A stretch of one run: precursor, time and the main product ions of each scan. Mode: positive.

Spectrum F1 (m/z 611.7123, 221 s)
140.083 7
227.985 20
229.984 18
271.094 4
308.149 7
331.129 5
345.125 8
354.129 10
381.144 4
386.032 11
388.032 8
432.096 4
473.123 4
474.125 6
522.162 9
522.661 5
523.158 17
523.665 7
531.167 84
531.668 47
532.166 100
532.667 67
533.166 19
533.666 4
534.169 7
541.203 5
608.779 5
611.711 32

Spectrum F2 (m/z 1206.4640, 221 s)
152.039 3
334.160 3
532.671 2
611.721 2
975.437 4
1029.385 3
1045.371 18
1046.384 9
1047.374 18
1048.378 6
1049.389 3
1160.551 5
1161.563 3
1188.460 3
1204.466 99
1206.467 100

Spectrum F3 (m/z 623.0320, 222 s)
289.930 7
291.926 4
331.943 11
333.940 4
351.951 8
373.956 4
393.964 19
395.960 4
413.971 14
415.966 12
455.984 20
457.977 6
475.989 21
477.986 36
478.987 4
540.004 87
541.005 10
558.015 29
559.019 4
623.032 100

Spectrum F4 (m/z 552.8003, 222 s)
70.032 14
136.088 18
140.083 95
150.068 54
168.081 100
169.084 15
181.113 53
186.130 15
209.111 17
223.128 15
227.985 56
229.984 40
251.125 23
295.155 14
334.167 22
354.148 19
368.148 19
377.151 25
386.031 19
388.031 22
417.207 44
435.217 16
436.238 34
450.260 16
543.220 17
545.179 29
545.684 17
546.181 16

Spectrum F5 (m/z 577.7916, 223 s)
140.083 18
150.068 13
166.064 11
168.080 14
170.076 4
186.096 3
215.098 9
220.125 3
223.125 3
243.097 4
251.128 4
274.130 10
326.133 3
327.139 3
334.167 7
341.145 3
350.147 3
376.663 3
417.207 8
429.682 4
436.234 6
438.684 4
451.246 4
479.219 6
488.225 100
488.726 53
489.230 11
529.210 2

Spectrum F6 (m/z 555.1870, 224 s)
140.083 17
150.069 9
168.081 17
170.097 7
227.985 55
229.983 53
281.109 8
294.117 9
303.122 7
332.136 8
345.144 7
354.149 14
368.145 14
377.152 19
386.031 28
388.030 28
417.207 8
449.165 9
497.148 8
505.205 9
532.175 8
533.174 8
543.222 12
545.182 17
545.683 9
546.183 17
546.683 11
555.187 100

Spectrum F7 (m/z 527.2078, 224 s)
120.055 22
142.099 52
167.060 18
170.076 97
170.096 90
179.061 13
187.104 16
215.100 50
224.087 19
227.986 100
229.983 95
243.097 25
250.103 16
268.115 83
269.118 12
271.151 14
298.143 28
321.145 13
326.139 13
370.712 12
373.067 14
375.067 21
375.706 24
384.711 29
385.209 26
419.223 28
437.236 22
482.233 12

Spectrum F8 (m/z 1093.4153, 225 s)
554.187 7
554.691 5
555.186 13
555.689 8
556.191 3
564.191 3
1049.379 2
1073.407 2
1091.416 93
1093.416 100

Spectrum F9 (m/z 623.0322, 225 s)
289.930 4
331.944 6
351.952 5
353.947 4
393.963 17
413.970 9
415.966 10
455.983 13
457.976 5
475.989 14
477.985 30
540.005 76
541.008 10
558.013 24
623.032 100

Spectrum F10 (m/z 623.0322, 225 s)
289.930 6
290.916 4
291.926 4
331.943 10
351.952 8
353.945 4
373.957 5
393.963 19
413.970 13
415.965 9
455.982 18
457.981 5
475.989 18
477.985 35
540.005 89
541.007 10
558.016 28
559.022 4
623.032 100

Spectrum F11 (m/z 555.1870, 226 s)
140.084 75
150.069 42
167.060 11
168.081 67
181.115 23
186.093 16
186.129 13
227.985 64
229.985 76
251.124 15
332.136 13
334.170 14
354.148 21
354.652 12
368.146 15
377.151 23
386.031 29
388.028 34
417.211 27
450.256 12
505.205 14
532.171 12
533.173 16
543.218 12
545.185 16
545.692 20
546.177 20
555.190 100

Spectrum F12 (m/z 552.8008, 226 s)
70.032 22
120.054 16
140.083 100
150.070 68
153.118 17
168.080 94
181.113 75
186.091 21
227.984 94
229.984 58
294.114 29
303.120 23
354.144 17
355.144 24
368.146 40
377.149 30
386.034 31
388.030 17
417.208 41
418.211 22
436.240 27
505.207 21
524.667 17
533.172 24
543.219 19
545.182 37
545.690 20
546.185 17

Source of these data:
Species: Cyanobacteria
Mass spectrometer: maXis
Preparation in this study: Extracts and SPE fractions; UltiMate 3000 UPLC, Kinetex 1.7 um C18 column (50x2.1 mm), maXis Impact HD Q-TOF with ESI, Bruker.
Method: C18 reversed phase, ESI, maXis Q-TOF
Data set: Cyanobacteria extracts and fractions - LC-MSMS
